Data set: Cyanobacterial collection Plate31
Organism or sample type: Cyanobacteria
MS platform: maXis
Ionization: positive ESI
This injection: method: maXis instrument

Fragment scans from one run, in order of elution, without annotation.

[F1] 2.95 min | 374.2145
  374.215 999
  342.185 106
  285.170 64
  283.140 84
  242.011 68
  228.078 65
  217.089 75
  216.087 104
  203.080 96
  194.108 74
  173.135 136
  166.070 109
  152.059 68
  61.907 63

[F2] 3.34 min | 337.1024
  335.168 46
  308.087 49
  299.192 46
  297.161 56
  194.105 54
  185.098 53
  181.140 158
  180.135 999
  180.067 49
  169.105 53
  159.160 47
  158.968 61
  158.157 154
  145.817 50

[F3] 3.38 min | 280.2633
  280.262 999
  261.173 97
  247.247 113
  246.159 99
  207.136 107
  204.107 178
  203.103 351
  195.119 128
  134.113 97
  125.116 103
  108.081 99
  100.073 101
  91.051 103
  90.964 103

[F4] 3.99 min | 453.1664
  453.166 999
  341.230 47
  324.675 52
  320.874 47
  284.166 60
  261.154 64
  256.744 80
  245.900 54
  191.145 51

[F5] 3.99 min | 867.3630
  793.437 71
  752.690 76
  497.721 68
  455.169 141
  454.169 449
  453.166 999
  448.188 81
  437.189 147
  414.231 81
  329.213 91
  263.901 84
  240.917 83
  199.795 79
  176.081 79

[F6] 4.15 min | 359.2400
  359.239 999
  357.208 136
  357.104 61
  340.245 58
  320.830 55
  295.195 51
  281.779 84
  277.022 75
  261.237 61
  180.952 80
  136.070 60
  133.069 94
  129.065 54
  121.097 58

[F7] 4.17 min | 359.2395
  359.240 999
  357.205 106
  357.146 56
  330.108 53
  304.343 56
  280.114 73
  279.133 56
  279.066 54
  257.902 56
  244.896 54
  201.772 53
  197.081 61
  174.978 63
  159.114 62

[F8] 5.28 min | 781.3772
  426.157 103
  425.160 178
  424.156 458
  423.161 380
  422.157 999
  343.099 251
  342.103 203
  341.098 805
  309.108 148
  309.074 123
  307.112 340
  297.107 97
  295.114 95
  275.074 85

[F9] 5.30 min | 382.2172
  382.216 999
  343.878 62
  343.134 50
  332.216 53
  323.187 58
  298.370 65
  296.170 68
  275.907 58
  272.079 50
  227.180 60
  209.132 58
  203.029 50
  199.151 62

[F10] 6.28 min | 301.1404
  301.141 999
  299.195 116
  267.209 81
  263.168 70
  258.283 70
  255.225 102
  243.251 69
  228.995 73
  192.103 75
  161.104 82
  158.074 70
  100.947 67
  51.906 69
  51.003 67

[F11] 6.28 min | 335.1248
  335.125 999
  333.277 57
  333.243 58
  333.146 142
  332.307 55
  330.973 60
  319.261 64
  317.217 48
  290.224 66
  264.105 69
  258.289 75
  255.183 78
  254.069 64
  122.933 69

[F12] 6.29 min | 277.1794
  277.179 118
  275.206 92
  223.088 58
  197.028 68
  196.012 64
  193.125 61
  160.967 71
  149.024 999
  148.983 58
  145.104 84
  140.918 64
  134.955 62
  121.030 62
  95.000 57

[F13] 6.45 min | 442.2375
  442.240 999
  376.863 67
  365.864 77
  361.181 85
  305.212 79
  301.215 65
  286.910 68
  255.212 74
  253.190 64
  243.133 67
  223.082 71
  165.119 79
  151.047 74
  134.062 82

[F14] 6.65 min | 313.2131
  313.214 999
  311.186 38
  241.160 36
  240.904 43
  233.112 48
  230.897 43
  199.806 50
  186.925 43
  149.109 44
  146.074 49
  115.939 43

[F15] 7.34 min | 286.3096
  286.310 999
  284.328 88
  279.193 78
  253.302 86
  243.165 99
  228.191 78
  191.181 112
  188.155 76
  161.132 74
  159.124 90
  158.959 86
  156.141 107
  140.892 86
  59.971 76

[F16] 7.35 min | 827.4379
  807.208 89
  743.220 81
  427.243 187
  427.233 172
  426.219 97
  425.216 999
  366.196 126
  365.191 168
  357.222 76
  307.194 81
  288.927 98
  285.225 77
  281.926 77
  158.959 72

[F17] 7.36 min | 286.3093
  286.311 999
  284.326 79
  269.263 82
  269.214 72
  257.197 88
  220.927 70
  184.111 96
  175.152 89
  147.112 79
  143.839 74
  139.166 70
  129.068 84
  124.117 82
  105.077 88

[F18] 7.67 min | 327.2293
  327.228 999
  325.208 195
  325.119 58
  307.892 55
  275.200 69
  213.163 61
  201.155 62
  188.127 55
  182.110 54
  177.905 62
  164.147 56
  160.117 54
  152.949 62
  133.114 55

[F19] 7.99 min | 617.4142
  512.851 32
  343.218 30
  331.149 52
  330.149 36
  329.150 188
  328.230 61
  327.226 188
  315.178 29
  314.181 216
  313.281 28
  313.178 999
  313.082 30
  282.960 35
  262.158 30

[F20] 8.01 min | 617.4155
  331.186 36
  331.140 33
  330.162 101
  329.152 326
  327.228 173
  325.215 51
  317.134 38
  315.192 44
  314.179 209
  313.177 999
  217.022 36
  215.991 35
  168.002 41
  165.906 37

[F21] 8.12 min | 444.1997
  444.197 999
  442.351 59
  441.184 56
  369.253 69
  329.213 56
  310.945 56
  309.221 56
  293.079 68
  286.921 59
  208.994 63
  200.116 54
  179.051 58
  178.062 69
  162.065 56

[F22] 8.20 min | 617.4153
  416.215 96
  412.224 73
  346.243 124
  345.234 195
  333.254 73
  329.226 97
  328.232 277
  327.226 621
  315.220 88
  314.179 235
  313.174 999
  311.198 90
  201.056 74
  116.873 68

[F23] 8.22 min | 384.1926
  384.192 999
  382.286 66
  381.294 66
  345.241 186
  327.229 579
  313.166 67
  305.242 117
  290.827 62
  272.069 272
  233.070 60
  228.068 98
  216.887 59
  179.101 70
  46.067 59

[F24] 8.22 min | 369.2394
  369.243 47
  367.268 44
  367.245 35
  346.241 55
  345.236 116
  329.228 73
  328.231 429
  327.227 999
  312.231 34
  311.234 212
  310.217 66
  309.216 233
  226.179 29
  187.903 33

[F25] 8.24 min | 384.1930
  384.193 999
  344.984 29
  338.097 29
  333.229 29
  327.232 87
  325.227 26
  273.072 65
  272.068 127
  260.270 31
  228.079 31
  164.818 32
  124.004 28
  97.105 27
  88.963 28

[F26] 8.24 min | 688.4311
  402.207 39
  399.264 39
  386.194 100
  385.195 258
  384.193 999
  384.131 35
  328.233 53
  327.229 169
  325.217 53
  273.076 37
  272.068 82
  185.863 36
  175.136 37
  56.931 37

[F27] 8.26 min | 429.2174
  429.219 999
  427.294 100
  427.215 156
  410.320 92
  386.186 131
  385.193 127
  313.861 90
  303.154 87
  256.068 100
  232.105 100
  226.949 131
  158.962 87
  129.070 87
  122.059 123

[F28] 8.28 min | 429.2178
  429.219 999
  427.247 115
  413.301 49
  385.190 54
  373.214 44
  358.886 52
  327.229 49
  274.194 53
  232.101 49
  226.956 61
  199.064 47
  173.099 43
  172.118 50
  120.023 54

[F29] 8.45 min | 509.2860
  509.288 999
  465.497 61
  408.234 71
  343.244 87
  308.899 65
  287.157 65
  279.200 61
  274.867 71
  252.251 63
  243.146 65
  240.979 71
  203.063 66
  133.085 60
  95.089 60

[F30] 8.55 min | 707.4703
  678.142 72
  571.189 71
  483.146 78
  367.219 181
  366.233 365
  365.229 999
  343.196 71
  335.238 74
  333.230 81
  281.980 69
  220.933 74
  218.193 77
  152.072 77
  150.093 68

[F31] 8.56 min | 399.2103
  399.211 999
  376.143 17
  339.223 22
  243.071 22
  241.149 17
  218.920 17
  210.094 19
  161.134 15
  156.133 28
  141.001 17
  137.079 16
  119.082 16
  110.046 16
  62.897 15

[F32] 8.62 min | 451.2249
  451.227 999
  417.266 76
  413.186 95
  409.437 83
  401.203 77
  377.269 70
  375.289 79
  296.931 106
  251.159 185
  220.930 76
  154.996 79
  144.156 93
  140.137 76
  117.966 79

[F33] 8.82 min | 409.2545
  409.255 999
  337.150 60
  332.318 65
  332.137 58
  302.181 58
  270.918 59
  231.993 60
  226.122 58
  187.098 177
  158.101 59
  153.035 62
  145.085 62
  115.075 64
  95.046 56

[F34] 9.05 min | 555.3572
  555.358 999
  473.406 87
  458.311 82
  425.208 80
  357.211 82
  347.186 84
  296.681 104
  291.820 82
  220.075 86
  200.150 87
  194.944 84
  179.123 82
  174.089 137
  103.136 80

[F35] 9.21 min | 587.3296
  587.332 999
  584.385 105
  517.310 94
  509.108 81
  436.735 86
  398.209 94
  367.242 110
  366.239 306
  262.133 91
  244.091 99
  220.073 102
  185.080 86
  174.096 88
  148.076 124

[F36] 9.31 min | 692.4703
  692.471 999
  690.392 79
  668.449 81
  610.205 79
  554.227 85
  447.321 90
  358.298 79
  357.238 129
  322.205 102
  318.142 88
  311.872 83
  235.162 90
  226.951 116
  173.080 90

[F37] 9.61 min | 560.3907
  560.393 999
  522.383 71
  494.760 83
  446.821 74
  431.911 72
  322.259 75
  285.157 78
  273.121 83
  253.112 82
  233.122 78
  220.948 85
  219.100 71
  209.144 82
  152.136 74

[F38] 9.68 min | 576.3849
  576.381 999
  573.903 127
  573.392 204
  566.391 94
  565.904 94
  413.216 96
  385.194 104
  377.293 98
  305.150 88
  298.174 100
  211.079 81
  199.121 111
  157.060 102
  123.042 104

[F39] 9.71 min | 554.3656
  554.371 999
  552.401 116
  551.888 208
  551.353 145
  543.394 131
  363.805 168
  362.928 155
  349.276 168
  277.198 121
  255.050 145
  244.286 124
  133.087 163
  117.070 124
  107.070 124

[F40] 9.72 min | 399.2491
  399.250 999
  333.730 85
  302.148 195
  301.138 328
  287.134 75
  277.085 83
  271.157 77
  243.807 83
  216.043 72
  206.089 93
  189.018 80
  178.067 121
  171.006 83
  149.123 74

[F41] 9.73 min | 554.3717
  554.372 999
  552.325 103
  551.892 103
  544.783 133
  543.872 95
  543.362 140
  417.750 112
  362.936 103
  361.223 95
  349.272 125
  226.949 131
  216.934 97
  125.132 103
  104.892 114

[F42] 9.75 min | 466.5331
  466.532 999
  442.887 46
  425.297 66
  425.150 47
  364.290 42
  271.314 49
  264.937 44
  232.181 48
  214.254 55
  184.884 62
  167.084 48
  147.111 45
  116.989 50
  93.116 46

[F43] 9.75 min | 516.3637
  516.365 999
  514.359 116
  514.285 96
  513.328 57
  477.236 61
  469.334 70
  426.443 64
  404.232 56
  282.168 84
  232.117 60
  194.114 59
  163.072 57
  157.063 59
  146.125 77

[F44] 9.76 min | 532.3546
  532.356 999
  529.368 116
  521.891 95
  521.350 91
  465.226 118
  418.218 87
  409.304 85
  330.256 95
  329.240 95
  226.953 97
  211.209 87
  177.109 91
  159.076 110
  147.116 85

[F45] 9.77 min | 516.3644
  516.363 999
  514.363 103
  514.345 82
  415.253 90
  404.243 124
  304.760 86
  297.215 81
  286.179 90
  254.142 103
  241.204 81
  226.952 90
  108.983 98
  108.077 81
  68.974 89

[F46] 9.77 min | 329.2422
  329.241 999
  326.377 84
  286.284 149
  285.276 82
  263.245 80
  263.116 91
  253.194 87
  222.916 82
  203.148 80
  173.159 110
  157.167 84
  141.072 123
  136.965 84
  111.113 78

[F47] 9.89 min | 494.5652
  494.566 999
  460.361 103
  413.274 103
  407.216 77
  381.269 87
  329.211 78
  297.222 77
  259.131 80
  237.110 78
  226.944 89
  225.028 94
  193.086 73
  144.077 84
  101.854 84

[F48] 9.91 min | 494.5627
  494.566 999
  491.337 101
  475.156 80
  429.326 90
  362.947 90
  316.801 83
  268.294 81
  249.154 96
  226.958 101
  183.107 87
  173.117 96
  169.102 94
  149.090 87
  123.039 78

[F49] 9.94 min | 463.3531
  463.355 999
  423.178 434
  388.273 467
  379.286 456
  377.204 510
  359.229 630
  341.016 586
  258.037 500
  242.284 554
  210.120 684
  172.993 478
  158.958 500
  132.090 478
  123.123 478

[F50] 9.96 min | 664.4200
  664.422 999
  661.455 105
  475.304 450
  450.285 106
  449.284 349
  449.090 88
  399.206 88
  338.225 92
  286.193 83
  248.092 83
  226.945 129
  177.133 88
  158.964 88
  99.074 86

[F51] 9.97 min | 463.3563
  463.355 999
  461.386 331
  418.817 310
  352.957 366
  350.833 380
  346.785 310
  329.240 302
  313.208 380
  276.889 359
  255.218 310
  236.176 345
  226.946 366
  223.029 373
  184.882 302

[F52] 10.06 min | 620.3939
  620.393 999
  617.421 50
  613.346 41
  432.281 58
  431.276 204
  413.270 103
  406.263 195
  405.261 553
  371.966 39
  226.946 68
  216.142 59
  162.070 44
  161.099 39
  149.153 38

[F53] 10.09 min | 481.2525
  436.332 42
  415.276 119
  414.271 363
  413.734 48
  413.268 999
  383.255 71
  335.734 51
  301.142 43
  301.010 47
  273.878 51
  189.013 60
  174.095 51
  94.067 50
  85.994 46

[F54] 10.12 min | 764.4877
  415.274 41
  414.272 367
  413.265 833
  377.217 44
  376.875 42
  376.211 53
  375.213 260
  374.211 999
  371.170 46
  369.245 40
  352.329 41
  301.141 150
  292.142 44
  108.056 48

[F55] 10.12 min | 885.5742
  609.270 71
  498.905 65
  498.246 110
  497.333 119
  496.576 77
  496.302 361
  495.568 91
  495.297 999
  494.561 170
  414.265 142
  413.268 347
  269.962 66
  268.962 63
  226.951 97

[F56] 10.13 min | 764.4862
  762.478 72
  429.267 83
  415.269 98
  414.269 229
  413.263 617
  379.220 69
  376.214 116
  375.216 393
  374.868 82
  374.318 82
  374.214 999
  333.905 75
  301.145 90
  165.009 72

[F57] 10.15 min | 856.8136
  468.543 143
  467.531 340
  467.331 54
  466.533 999
  465.369 127
  463.355 63
  463.324 73
  429.040 62
  415.276 53
  413.265 197
  294.733 77
  259.032 53
  251.164 64
  226.950 92

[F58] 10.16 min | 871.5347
  803.563 92
  803.515 73
  659.600 60
  592.270 125
  485.289 76
  483.363 68
  481.355 72
  481.263 76
  480.543 70
  415.265 174
  414.268 210
  413.265 999
  386.436 58
  301.140 115

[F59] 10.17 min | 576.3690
  576.367 999
  573.391 75
  558.230 76
  464.253 56
  413.261 63
  387.250 239
  362.235 127
  361.233 331
  255.209 54
  241.040 58
  223.091 66
  216.141 167
  172.125 55
  151.130 55

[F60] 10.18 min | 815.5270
  440.197 65
  431.238 55
  430.242 325
  429.239 999
  427.275 165
  426.764 58
  426.255 196
  425.250 690
  415.214 134
  414.273 123
  413.266 322
  362.922 67
  226.950 67
  172.037 56

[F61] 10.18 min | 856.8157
  468.542 111
  467.536 612
  466.533 999
  465.386 86
  464.376 69
  463.348 83
  413.257 71
  371.175 62
  332.162 70
  329.242 59
  294.952 68
  226.951 121
  183.119 71
  122.074 59

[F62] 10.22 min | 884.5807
  609.296 61
  609.257 54
  496.298 92
  495.573 145
  495.307 295
  494.568 163
  494.306 999
  414.268 73
  413.267 225
  230.109 54
  226.950 72
  213.106 54
  212.108 97
  173.132 97

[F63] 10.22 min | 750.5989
  748.809 104
  506.329 79
  415.272 230
  414.269 542
  413.267 999
  393.298 96
  362.919 107
  360.330 80
  336.223 77
  311.212 77
  303.713 91
  301.143 192
  226.955 326
  112.078 91

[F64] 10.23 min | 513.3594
  513.356 490
  511.335 116
  510.849 261
  510.345 160
  414.270 310
  413.268 999
  360.340 90
  306.901 100
  302.808 81
  243.938 201
  226.955 98
  189.019 83
  148.988 85
  124.086 98

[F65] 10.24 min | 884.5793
  884.583 189
  881.544 169
  497.350 182
  496.302 158
  495.562 268
  495.303 490
  494.564 771
  494.301 999
  413.264 358
  226.951 147
  225.088 149
  212.108 393
  173.127 226
  158.959 176

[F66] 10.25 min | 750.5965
  748.437 78
  710.396 91
  570.334 84
  443.298 74
  415.272 132
  414.264 207
  413.267 999
  362.927 100
  313.274 75
  301.146 127
  288.920 72
  226.953 203
  158.962 129
  145.102 86

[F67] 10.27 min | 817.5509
  431.243 122
  430.243 199
  429.240 999
  428.284 100
  427.280 274
  425.243 42
  415.270 44
  415.214 52
  414.275 66
  413.267 331
  353.244 44
  226.949 75
  220.747 36
  212.153 35

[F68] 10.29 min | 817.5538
  571.703 53
  432.262 61
  430.245 212
  429.240 999
  428.285 68
  427.282 265
  425.250 97
  415.271 58
  415.214 87
  414.264 77
  413.265 421
  382.234 56
  322.210 85
  301.146 67

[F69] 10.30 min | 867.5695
  867.563 193
  865.616 252
  594.297 133
  593.289 148
  592.804 152
  592.270 131
  481.365 127
  481.243 161
  479.348 265
  475.325 169
  414.267 207
  413.269 999
  409.933 125
  226.951 148

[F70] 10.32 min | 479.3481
  477.336 132
  476.373 54
  476.300 56
  415.273 57
  414.272 223
  413.266 999
  325.221 66
  301.131 60
  297.217 70
  242.136 66
  221.117 77
  189.016 55
  179.187 64
  119.048 60

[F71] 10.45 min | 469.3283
  469.329 999
  467.538 201
  467.478 17
  466.533 228
  466.380 31
  413.265 14
  307.843 17
  292.183 14
  281.895 18
  279.886 20
  263.888 22
  172.115 14
  117.054 14
  116.048 20

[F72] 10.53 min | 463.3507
  461.335 999
  460.307 391
  458.485 504
  428.723 391
  421.322 434
  370.102 487
  326.887 417
  251.136 452
  237.052 365
  226.953 443
  223.154 434
  137.063 599
  136.128 495
  129.070 426

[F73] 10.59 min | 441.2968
  441.297 999
  439.526 64
  439.360 92
  365.675 50
  318.114 47
  315.157 91
  312.301 47
  286.149 56
  238.802 52
  175.015 45
  165.885 50
  151.819 45
  137.124 48
  101.021 51

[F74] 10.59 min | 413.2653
  413.265 999
  411.291 61
  410.227 71
  388.776 88
  388.129 51
  371.162 109
  343.126 71
  301.146 102
  300.851 64
  285.988 77
  239.184 72
  197.087 61
  172.126 55
  149.029 67

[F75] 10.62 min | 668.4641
  668.466 999
  666.597 125
  666.444 152
  612.113 148
  432.349 111
  416.216 127
  366.238 455
  353.226 129
  346.781 108
  336.233 142
  322.213 296
  254.186 121
  240.136 111
  174.086 407

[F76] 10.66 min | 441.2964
  441.297 999
  439.288 31
  438.296 45
  420.040 37
  374.461 40
  371.162 53
  326.014 32
  216.208 34
  189.014 39
  158.964 31
  144.102 34
  137.081 32
  119.028 31
  45.045 31

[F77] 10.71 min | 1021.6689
  787.862 85
  679.556 83
  679.188 91
  604.370 234
  603.362 999
  441.299 244
  430.910 100
  384.248 88
  362.914 140
  288.916 80
  244.025 83
  243.972 90
  226.951 128
  179.067 90

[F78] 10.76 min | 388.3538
  388.355 999
  386.230 90
  336.256 90
  324.966 84
  320.878 80
  303.318 104
  297.824 88
  277.881 86
  273.312 90
  218.927 94
  184.889 110
  182.896 106
  149.022 71
  109.106 73

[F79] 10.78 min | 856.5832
  856.583 618
  719.843 173
  494.565 173
  447.907 139
  442.299 342
  441.301 999
  416.223 591
  415.205 198
  323.222 153
  322.214 406
  243.938 167
  226.949 190
  174.085 214
  158.961 151

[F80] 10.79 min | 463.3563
  463.358 999
  461.354 784
  451.511 582
  447.983 582
  422.324 632
  397.263 835
  389.369 645
  334.026 619
  332.772 569
  277.175 569
  257.220 708
  242.945 746
  226.947 569
  107.084 607

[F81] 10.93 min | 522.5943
  522.596 999
  520.209 65
  482.231 66
  455.308 102
  340.722 65
  318.880 65
  251.114 73
  241.259 63
  194.949 63
  184.889 125
  166.986 63
  165.086 70
  130.162 76
  111.043 77

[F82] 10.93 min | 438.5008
  438.503 999
  436.348 483
  436.305 182
  435.351 310
  434.229 182
  399.311 182
  390.916 169
  321.155 190
  278.258 173
  261.163 202
  260.941 169
  248.952 210
  184.900 173
  101.107 165

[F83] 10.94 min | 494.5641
  494.566 999
  491.324 135
  465.996 64
  455.315 144
  443.373 66
  405.364 63
  329.184 61
  317.999 88
  301.939 66
  295.011 61
  243.295 69
  242.283 103
  226.955 186
  101.875 65

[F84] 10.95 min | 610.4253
  610.427 999
  608.428 67
  607.379 72
  592.465 67
  528.386 63
  497.367 65
  488.921 65
  472.436 72
  418.749 69
  390.194 70
  302.251 99
  243.168 72
  226.952 86
  173.138 82

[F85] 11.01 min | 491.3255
  491.326 511
  489.796 488
  489.416 380
  488.327 418
  425.134 496
  357.150 349
  322.992 333
  318.206 372
  283.077 380
  270.318 999
  242.280 519
  196.995 333
  127.108 364
  109.102 333

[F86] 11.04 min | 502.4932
  502.494 999
  483.382 65
  481.559 70
  442.296 75
  376.300 81
  362.929 73
  282.103 86
  253.875 72
  248.196 85
  223.806 67
  191.183 67
  186.884 72
  184.886 83
  158.956 72

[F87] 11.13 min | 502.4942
  502.498 999
  500.176 64
  487.314 82
  467.315 70
  458.341 60
  455.147 63
  388.858 80
  298.983 87
  296.949 71
  273.289 63
  222.103 70
  221.114 78
  184.891 91
  159.889 61

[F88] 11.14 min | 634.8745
  632.481 173
  590.263 113
  567.898 109
  498.899 227
  450.311 109
  430.912 347
  364.937 139
  362.930 246
  265.968 118
  246.038 124
  226.951 999
  158.965 214
  140.142 105
  124.075 126

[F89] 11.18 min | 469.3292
  469.326 999
  467.536 401
  467.234 42
  466.533 363
  426.296 34
  425.003 39
  350.200 32
  302.922 34
  301.158 33
  299.995 36
  284.811 51
  171.086 32
  137.093 32
  116.054 32

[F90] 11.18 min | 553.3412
  551.655 52
  551.613 59
  551.366 141
  550.628 106
  499.283 77
  498.281 215
  497.277 999
  495.823 47
  481.376 50
  442.222 46
  441.216 100
  385.147 118
  265.128 42
  123.125 44

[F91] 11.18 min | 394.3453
  394.349 999
  392.391 151
  378.423 71
  365.039 60
  349.072 71
  251.175 62
  226.953 70
  158.964 160
  150.022 62
  141.152 73
  135.101 80
  135.085 70
  134.097 129
  103.887 77
